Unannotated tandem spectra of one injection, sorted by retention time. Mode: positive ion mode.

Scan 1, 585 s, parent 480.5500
Product m/z = 85.026; 95.086; 113.139; 123.117; 129.093; 151.162; 155.019; 165.089; 218.080; 227.200; 256.257; 285.931; 355.274; 401.140; 423.455; 437.489; 464.521; 480.549
RelativeIntensity = 6.9; 7.1; 6.7; 6.1; 5.5; 5.9; 7.1; 7.0; 7.1; 5.6; 10.5; 5.4; 6.8; 6.1; 6.3; 5.8; 6.8; 100.0

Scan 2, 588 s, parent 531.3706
Product m/z = 124.088; 184.898; 192.155; 228.061; 230.116; 249.069; 252.298; 264.267; 305.131; 361.190; 362.198; 417.257; 417.297; 418.254; 445.269; 473.320; 529.456; 529.547
RelativeIntensity = 10.3; 9.6; 10.3; 9.9; 9.3; 10.6; 11.7; 17.9; 41.6; 100.0; 33.4; 22.7; 12.7; 11.3; 9.9; 17.9; 14.8; 19.7

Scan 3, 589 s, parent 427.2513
Product m/z = 164.986; 165.010; 170.995; 179.003; 180.000; 180.980; 194.998; 196.000; 196.976; 198.992; 199.220; 210.994; 214.986; 229.001; 247.062; 263.062; 265.074; 408.473
RelativeIntensity = 35.6; 18.0; 16.2; 97.9; 22.7; 59.5; 100.0; 18.3; 47.5; 34.0; 16.4; 30.7; 25.5; 48.7; 17.1; 16.9; 16.9; 16.6

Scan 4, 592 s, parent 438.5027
Product m/z = 97.077; 102.092; 111.118; 132.998; 139.109; 183.182; 200.164; 230.242; 231.925; 239.121; 242.278; 258.128; 270.315; 276.137; 282.285; 312.275; 436.155; 438.501
RelativeIntensity = 8.9; 7.8; 7.8; 7.0; 9.5; 7.5; 8.1; 8.4; 8.3; 8.6; 7.0; 10.5; 7.7; 8.6; 7.0; 7.7; 7.7; 100.0

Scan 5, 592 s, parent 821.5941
Product m/z = 49.946; 117.093; 184.074; 185.078; 303.978; 305.977; 408.028; 446.225; 466.535; 495.241; 565.458; 615.514; 644.627; 676.542; 677.632; 817.546; 819.674; 821.597
RelativeIntensity = 10.7; 11.2; 100.0; 19.6; 8.1; 8.8; 9.1; 8.5; 9.1; 9.5; 9.0; 8.1; 9.0; 10.7; 9.1; 10.3; 15.9; 53.8

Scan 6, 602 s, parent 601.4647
Product m/z = 89.060; 123.114; 133.092; 152.149; 154.084; 160.033; 166.097; 264.061; 265.102; 270.178; 379.251; 388.231; 427.312; 473.297; 560.281; 587.484; 599.421; 601.464
RelativeIntensity = 8.5; 7.5; 7.6; 7.2; 7.9; 9.1; 6.9; 8.6; 7.5; 7.0; 7.3; 7.0; 7.6; 7.2; 7.6; 8.5; 8.8; 100.0

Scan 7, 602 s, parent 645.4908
Product m/z = 124.088; 132.085; 135.118; 137.098; 147.087; 229.203; 262.287; 264.268; 264.319; 282.281; 321.169; 363.174; 451.338; 548.603; 599.518; 600.497; 623.932; 645.486
RelativeIntensity = 16.6; 14.4; 14.2; 16.3; 13.7; 15.8; 14.0; 34.5; 18.7; 25.8; 14.4; 16.6; 13.7; 13.2; 13.7; 14.4; 14.7; 100.0

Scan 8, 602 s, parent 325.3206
Product m/z = 77.041; 84.082; 91.054; 95.088; 97.099; 98.099; 185.079; 196.071; 214.217; 234.205; 236.259; 266.287; 267.067; 283.309; 284.295; 285.298; 286.312; 287.301
RelativeIntensity = 13.4; 12.8; 8.5; 17.9; 9.3; 13.0; 9.7; 8.5; 9.7; 9.7; 12.8; 24.3; 12.6; 10.5; 100.0; 32.4; 9.3; 9.3

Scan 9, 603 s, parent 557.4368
Product m/z = 64.065; 89.062; 102.090; 105.074; 120.084; 123.080; 133.106; 135.009; 251.254; 265.273; 280.268; 284.298; 371.100; 470.171; 498.898; 516.509; 517.397; 557.436
RelativeIntensity = 6.0; 5.3; 5.2; 5.7; 5.1; 6.6; 6.4; 5.3; 6.3; 5.8; 5.5; 5.6; 5.4; 5.4; 5.2; 4.9; 5.8; 100.0

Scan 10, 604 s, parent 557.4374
Product m/z = 90.976; 132.101; 133.085; 299.297; 311.285; 311.317; 363.189; 457.308; 485.102; 501.414; 513.351; 515.320; 516.343; 517.399; 519.554; 536.578; 539.344; 557.437
RelativeIntensity = 6.5; 7.7; 5.9; 7.8; 7.3; 5.9; 8.0; 6.9; 8.2; 6.1; 7.8; 9.1; 6.0; 9.2; 7.3; 8.9; 7.0; 100.0

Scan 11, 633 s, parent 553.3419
Product m/z = 266.290; 268.283; 280.295; 284.296; 298.338; 299.299; 364.170; 441.218; 465.536; 494.570; 497.278; 498.285; 498.339; 499.287; 535.612; 550.585; 550.627; 551.630
RelativeIntensity = 5.8; 6.7; 5.5; 7.2; 5.5; 9.6; 5.4; 11.3; 5.5; 6.8; 100.0; 23.0; 8.3; 7.1; 5.5; 8.0; 32.0; 20.5

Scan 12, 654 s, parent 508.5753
Product m/z = 85.102; 107.975; 201.206; 228.228; 255.815; 256.266; 256.307; 257.266; 270.308; 282.291; 284.295; 294.076; 312.339; 339.752; 429.312; 464.941; 506.540; 508.580
RelativeIntensity = 5.0; 4.9; 5.8; 7.0; 5.1; 23.7; 5.2; 6.3; 5.8; 5.6; 15.1; 4.7; 4.8; 5.1; 4.7; 6.3; 6.5; 100.0

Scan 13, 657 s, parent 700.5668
Product m/z = 134.089; 135.014; 136.058; 184.075; 185.076; 245.228; 253.275; 264.269; 265.270; 266.301; 342.274; 520.503; 569.314; 605.550; 641.458; 641.574; 645.543; 698.469
RelativeIntensity = 8.0; 7.0; 7.9; 100.0; 11.5; 6.4; 7.0; 35.0; 10.0; 6.5; 7.0; 9.5; 8.6; 7.5; 7.1; 7.3; 7.3; 7.0

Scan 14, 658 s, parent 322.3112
Product m/z = 97.055; 110.058; 126.094; 136.111; 146.114; 166.120; 194.075; 208.196; 278.123; 283.349; 320.169; 322.312
RelativeIntensity = 10.6; 10.6; 7.0; 5.6; 4.7; 6.6; 3.6; 6.6; 5.0; 6.0; 9.4; 100.0

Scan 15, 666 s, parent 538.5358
Product m/z = 163.002; 254.247; 255.293; 263.809; 264.267; 265.277; 281.102; 282.279; 283.284; 283.319; 284.290; 299.306; 310.312; 371.051; 492.551; 497.266; 536.503; 536.614
RelativeIntensity = 11.9; 9.5; 9.7; 9.8; 23.4; 9.4; 9.7; 100.0; 29.4; 14.2; 11.9; 24.2; 9.8; 9.4; 25.0; 10.6; 12.2; 50.1

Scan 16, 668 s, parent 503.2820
Product m/z = 241.100; 251.156; 268.301; 285.125; 336.981; 341.205; 411.264; 457.280; 458.276; 460.937; 473.159; 474.414; 500.441; 500.549; 501.333; 501.375; 501.514; 503.282
RelativeIntensity = 16.7; 21.4; 24.2; 14.5; 12.3; 13.9; 11.4; 37.6; 20.6; 18.7; 15.3; 15.0; 12.3; 20.6; 21.2; 15.0; 14.2; 100.0

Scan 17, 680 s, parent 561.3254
Product m/z = 98.073; 100.115; 156.980; 175.122; 196.088; 232.250; 282.274; 286.305; 325.093; 408.363; 492.968; 500.979; 513.366; 515.338; 527.460; 559.378; 559.519; 561.324
RelativeIntensity = 15.6; 10.1; 10.7; 11.8; 12.6; 10.9; 10.9; 12.9; 14.6; 14.1; 13.3; 10.3; 12.0; 16.5; 16.1; 63.2; 100.0; 39.8

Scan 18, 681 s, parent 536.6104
Product m/z = 148.937; 252.289; 254.283; 256.265; 264.266; 265.272; 281.297; 282.280; 284.290; 299.305; 363.785; 381.795; 397.788; 410.499; 415.812; 492.557; 534.584; 536.614
RelativeIntensity = 14.6; 15.3; 16.9; 16.7; 66.1; 21.7; 21.5; 100.0; 16.2; 19.3; 19.3; 14.1; 13.8; 16.9; 15.3; 24.8; 16.7; 58.7

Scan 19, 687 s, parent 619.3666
Product m/z = 95.098; 181.950; 216.109; 263.228; 263.828; 264.264; 282.276; 346.183; 366.363; 371.246; 379.332; 429.279; 441.456; 539.993; 559.506; 573.356; 617.464; 619.365
RelativeIntensity = 17.4; 10.8; 14.3; 12.1; 12.9; 17.8; 11.5; 14.1; 11.2; 11.2; 13.5; 12.3; 11.2; 12.9; 12.3; 15.3; 16.0; 100.0

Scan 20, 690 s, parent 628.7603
Product m/z = 87.045; 117.088; 186.127; 215.154; 216.164; 224.148; 239.233; 265.076; 291.223; 338.277; 356.072; 464.486; 504.290; 560.394; 575.510; 585.323; 609.631; 626.322
RelativeIntensity = 92.7; 98.5; 89.9; 81.1; 81.1; 82.6; 89.9; 88.4; 78.2; 91.3; 76.8; 92.7; 98.5; 82.6; 100.0; 81.1; 81.1; 84.0

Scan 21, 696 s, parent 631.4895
Product m/z = 87.045; 120.002; 131.034; 158.969; 232.847; 277.212; 295.263; 310.309; 369.348; 373.233; 475.297; 532.516; 543.387; 576.465; 586.541; 587.398; 629.379; 631.488
RelativeIntensity = 10.4; 8.6; 9.1; 8.8; 6.6; 7.8; 7.0; 9.1; 7.9; 7.5; 8.5; 9.1; 7.6; 9.8; 13.8; 9.8; 17.0; 100.0

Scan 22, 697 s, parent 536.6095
Product m/z = 110.092; 169.825; 212.895; 230.834; 254.285; 256.261; 262.258; 264.268; 270.315; 274.268; 281.300; 282.280; 283.277; 298.119; 299.303; 381.801; 383.284; 536.603
RelativeIntensity = 10.9; 14.1; 17.4; 13.5; 12.1; 21.0; 13.3; 16.8; 10.9; 15.0; 15.8; 100.0; 26.7; 11.9; 11.7; 14.7; 12.1; 21.8

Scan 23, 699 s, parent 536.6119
Product m/z = 121.104; 240.267; 254.276; 256.261; 263.835; 264.269; 282.279; 282.310; 283.281; 283.316; 284.294; 299.300; 309.245; 439.412; 493.046; 534.567; 534.574; 536.608
RelativeIntensity = 13.2; 14.0; 13.2; 12.0; 13.4; 21.5; 100.0; 16.3; 22.2; 11.4; 13.6; 23.6; 11.4; 13.2; 11.4; 27.6; 16.7; 52.9

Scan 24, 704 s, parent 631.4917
Product m/z = 84.036; 177.113; 208.889; 263.241; 418.252; 443.263; 474.313; 475.326; 530.376; 531.379; 532.380; 568.869; 586.433; 586.475; 587.458; 629.472; 629.514; 631.486
RelativeIntensity = 10.3; 12.6; 13.6; 11.7; 19.4; 10.9; 49.0; 17.8; 27.1; 19.4; 11.1; 10.3; 35.8; 12.6; 20.6; 13.0; 10.5; 100.0

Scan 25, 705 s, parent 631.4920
Product m/z = 96.050; 115.076; 123.121; 221.224; 245.116; 294.287; 313.277; 319.218; 418.250; 474.314; 475.308; 476.326; 493.312; 530.371; 585.532; 586.440; 587.438; 631.489
RelativeIntensity = 15.1; 15.7; 16.2; 16.2; 19.8; 16.0; 18.5; 30.3; 19.3; 54.0; 29.5; 15.7; 15.1; 39.1; 23.1; 30.3; 20.9; 100.0

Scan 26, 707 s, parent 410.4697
Product m/z = 87.101; 102.094; 181.029; 186.227; 214.211; 270.286; 270.322; 280.289; 300.937; 302.276; 317.752; 319.306; 361.117; 366.280; 368.397; 369.234; 408.330; 410.474
RelativeIntensity = 15.2; 12.9; 11.7; 9.4; 10.4; 12.3; 12.1; 10.2; 9.4; 14.6; 8.8; 9.0; 10.2; 10.9; 13.6; 10.4; 9.2; 100.0

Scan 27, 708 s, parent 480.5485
Product m/z = 107.975; 200.218; 228.238; 242.280; 254.287; 255.281; 256.265; 256.296; 258.292; 258.880; 280.269; 283.309; 284.294; 438.305; 474.900; 478.476; 478.537; 480.551
RelativeIntensity = 8.1; 12.6; 8.6; 9.4; 9.2; 9.9; 10.2; 9.4; 11.7; 8.2; 7.6; 11.1; 8.7; 8.7; 10.2; 7.6; 9.4; 100.0

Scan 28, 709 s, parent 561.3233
Product m/z = 116.074; 184.885; 282.280; 305.297; 311.308; 327.226; 379.194; 423.300; 430.681; 513.420; 515.322; 540.981; 542.536; 559.224; 559.375; 559.517; 559.589; 561.326
RelativeIntensity = 14.6; 10.5; 11.3; 10.7; 11.7; 14.3; 12.1; 12.1; 11.3; 10.7; 21.2; 10.3; 12.1; 12.9; 59.8; 55.6; 12.9; 100.0

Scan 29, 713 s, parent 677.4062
Product m/z = 95.086; 139.152; 151.169; 184.212; 203.179; 217.109; 237.140; 299.128; 341.307; 393.370; 480.451; 497.372; 543.049; 552.334; 632.404; 674.570; 675.615; 677.406
RelativeIntensity = 11.8; 15.2; 12.0; 11.8; 16.0; 11.2; 9.3; 10.3; 13.7; 12.4; 12.0; 9.9; 11.8; 12.0; 10.8; 11.6; 12.0; 100.0

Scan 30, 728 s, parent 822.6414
Product m/z = 165.110; 165.174; 198.861; 227.791; 233.183; 262.249; 323.253; 341.131; 417.825; 542.503; 616.552; 668.840; 729.444; 811.110; 817.588; 820.518; 820.570; 822.641
RelativeIntensity = 12.7; 12.7; 15.5; 18.3; 15.8; 13.9; 13.6; 11.8; 12.7; 13.9; 11.5; 13.6; 12.5; 13.9; 15.1; 11.5; 22.8; 100.0

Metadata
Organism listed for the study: Homo sapiens
MS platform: maXis
Preparation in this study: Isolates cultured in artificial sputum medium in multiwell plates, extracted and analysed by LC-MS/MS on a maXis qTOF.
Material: culture
Medium: artificial sputum medium
Study: CF Strains ASM Media
Tags: Cystic Fibrosis, isolates, pathogen
Repository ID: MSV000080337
